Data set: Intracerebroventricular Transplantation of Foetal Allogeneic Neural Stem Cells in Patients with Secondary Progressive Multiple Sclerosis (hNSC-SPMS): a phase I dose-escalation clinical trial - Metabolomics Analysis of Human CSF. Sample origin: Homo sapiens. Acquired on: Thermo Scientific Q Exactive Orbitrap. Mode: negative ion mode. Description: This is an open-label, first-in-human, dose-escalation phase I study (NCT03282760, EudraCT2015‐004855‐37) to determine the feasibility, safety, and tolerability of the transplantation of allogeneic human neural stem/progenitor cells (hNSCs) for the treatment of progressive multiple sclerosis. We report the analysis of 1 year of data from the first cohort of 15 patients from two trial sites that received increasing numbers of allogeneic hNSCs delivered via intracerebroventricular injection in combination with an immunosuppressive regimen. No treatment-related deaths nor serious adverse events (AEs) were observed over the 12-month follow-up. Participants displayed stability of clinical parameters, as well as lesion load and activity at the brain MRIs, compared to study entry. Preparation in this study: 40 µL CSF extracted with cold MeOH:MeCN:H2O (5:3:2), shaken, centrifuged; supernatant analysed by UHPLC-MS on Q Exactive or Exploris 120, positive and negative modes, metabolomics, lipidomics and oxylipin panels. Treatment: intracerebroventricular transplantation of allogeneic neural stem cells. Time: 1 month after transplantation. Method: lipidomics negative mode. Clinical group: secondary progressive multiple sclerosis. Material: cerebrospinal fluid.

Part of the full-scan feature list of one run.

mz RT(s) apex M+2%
738.9182 22 9.0e4 -
127.0001 22 8.8e4 -
224.9335 22 8.1e4 -
630.9602 22 7.1e4 -
209.0040 22 7.0e4 -
926.9677 22 6.8e4 -
428.9326 22 6.5e4 -
418.9487 22 5.9e4 -
688.9184 22 5.8e4 -
346.9294 22 5.0e4 -
598.9553 24 1.1e5 -
762.9620 24 9.2e4 -
442.9930 24 8.7e4 -
262.9295 24 8.5e4 -
516.9518 24 7.4e4 -
844.9654 24 6.7e4 -
606.9158 24 6.6e4 -
402.9171 24 6.1e4 -
548.9572 24 6.1e4 -
560.9782 24 5.8e4 -
712.9640 24 5.7e4 -
478.9749 24 4.6e4 -
194.0929 24 4.2e4 -
426.9613 24 1.1e5 -
508.9647 24 1.1e5 -
204.9702 24 9.8e4 -
224.0317 24 9.5e4 -
434.9487 24 8.4e4 -
396.9718 24 7.3e4 -
344.9585 24 6.5e4 -
352.9457 24 6.3e4 -
422.9908 24 5.4e4 -
146.0237 24 5.3e4 -
234.1247 24 5.2e4 -
552.9995 24 4.5e4 -
635.0026 24 4.4e4 -
372.9274 24 4.4e4 -
314.9690 24 3.8e4 -
235.1200 24 3.1e4 -
255.1076 25 5.2e4 -
217.1091 25 4.7e4 -
249.0232 25 4.1e4 -
470.9972 25 3.2e4 -
481.9831 25 3.0e4 -
248.1405 26 6.3e4 -
145.0972 26 5.9e4 -
463.0123 26 5.7e4 -
529.0380 26 5.7e4 -
206.0929 26 4.2e4 -
162.0664 26 3.9e4 -
285.0263 26 3.8e4 -
148.0506 26 3.4e4 -
246.1248 26 3.1e4 -
232.1090 26 3.1e4 -
176.0822 26 7.4e4 -
242.1761 26 6.9e4 -
227.1011 26 6.6e4 -
188.0823 26 5.2e4 -
204.1138 26 5.1e4 -
405.0243 26 3.1e4 -
340.9874 26 2.9e4 -
545.0152 26 2.8e4 -
258.9842 26 2.7e4 -
381.0095 26 5.9e4 -
173.1036 26 5.7e4 -
161.0711 26 3.3e4 -
275.1517 26 2.9e4 -
480.9851 26 2.7e4 -
247.1200 26 2.6e4 -
179.0930 26 2.5e4 -
543.1197 26 1.8e4 -
134.0348 27 1.8e4 -
231.1345 27 1.7e4 -
159.0555 27 1.5e4 -
176.9801 27 4.7e4 -
448.0371 27 3.7e4 -
289.1672 27 2.2e4 -
221.1041 27 1.9e4 -
156.0558 27 1.7e4 -
173.0824 27 1.7e4 -
447.0643 27 1.6e4 -
166.0977 28 4.2e4 -
189.0775 28 2.8e4 -
399.9798 28 2.5e4 -
211.9289 28 1.7e4 -
192.9580 28 2.8e4 -
300.0257 28 2.3e4 -
218.0932 29 2.1e4 -
224.1287 29 1.5e4 -
214.0981 29 2.3e4 -
244.1203 29 1.8e4 -
229.1093 30 3.8e4 -
178.9774 30 2.0e4 -
338.9988 30 1.3e4 -
202.0980 30 4.8e4 -
208.1086 30 4.8e4 -
284.0302 30 4.1e4 -
321.1198 30 3.0e4 -
237.1357 30 2.0e4 -
258.1359 30 1.4e4 -
191.0820 30 4.3e4 -
207.1245 30 1.5e4 -
310.1776 30 1.3e4 -
270.1360 30 1.3e4 -
232.1201 30 1.2e4 -
319.1778 30 9.7e3 -
233.1405 31 1.3e4 -
278.1512 31 2.1e4 -
152.9671 31 2.0e4 -
225.0617 32 8.9e4 -
299.0064 32 8.8e4 -
150.9878 32 5.8e4 -
317.9767 32 3.1e4 -
247.0313 32 2.4e4 -
164.8185 32 1.7e4 -
240.1354 32 1.5e4 -
223.3755 32 2.2e4 -
165.2609 32 2.1e4 -
141.1905 32 1.8e4 -
168.0364 32 1.4e4 -
184.1084 32 1.4e4 -
138.0185 32 1.2e4 -
310.9313 32 1.1e4 -
209.0667 32 3.5e4 -
400.9985 32 9.5e3 -
305.0313 33 4.6e4 -
222.6794 33 1.6e4 -
242.0378 33 2.5e4 -
227.0936 33 1.1e4 -
209.1040 33 9.6e3 -
320.1981 33 9.4e3 -
243.0357 34 2.0e4 -
196.1085 34 3.0e4 -
215.0933 34 2.7e4 -
143.9904 34 1.6e4 -
433.0192 34 1.5e4 -
227.0218 34 1.3e4 -
635.0014 34 1.1e4 -
560.9778 35 1.0e4 -
293.1763 35 1.0e4 -
228.1141 35 9.8e3 -
173.1175 35 9.2e3 -
251.1151 35 8.4e3 -
176.0922 35 1.5e4 -
183.0667 35 9.3e3 -
241.0179 35 8.7e3 -
307.9587 35 8.4e3 -
229.1191 35 7.9e3 -
226.0287 36 1.4e4 -
163.0505 36 1.1e4 -
203.9469 36 9.1e3 -
294.1464 36 8.4e3 -
263.1404 36 9.9e3 -
221.0666 36 8.7e3 -
269.0132 36 1.6e4 -
351.0162 36 1.2e4 -
297.2438 37 1.4e4 -
185.1288 37 1.3e4 -
207.0882 37 1.2e4 -
466.1118 37 1.0e4 -
270.2158 37 1.0e4 -
150.0743 37 1.0e4 -
154.1057 37 7.9e3 -
255.1251 37 8.8e3 -
296.1617 38 1.3e4 -
230.1044 38 1.3e4 -
242.1045 38 1.1e4 -
318.9953 38 1.0e4 -
128.0341 38 8.5e3 -
160.0871 38 1.4e4 -
231.1138 38 9.5e3 -
147.0553 39 2.9e4 -
301.1671 39 1.5e4 -
173.0924 39 1.0e4 -
146.0349 39 7.7e3 -
201.0776 40 1.5e4 -
149.0598 40 9.2e3 -
524.1359 40 1.1e4 -
151.0503 41 3.9e4 -
130.0398 41 3.5e4 -
168.0658 41 1.6e4 -
171.0767 41 1.3e4 -
144.1019 41 1.1e4 -
204.9399 41 1.0e4 -
277.1310 41 8.3e3 -
290.1624 41 8.2e3 -
197.0927 41 3.9e4 -
180.1134 41 2.3e4 -
175.0617 41 1.9e4 -
186.0666 41 1.1e4 -
191.1283 41 1.0e4 -
288.1469 41 1.0e4 -
187.0618 41 9.4e3 -
304.1670 41 9.3e3 -
374.0452 41 9.0e3 -
299.1514 41 9.0e3 -
182.1009 41 8.3e3 -
232.1553 41 7.8e3 -
156.8939 41 4.8e4 -
160.0507 41 1.5e4 -
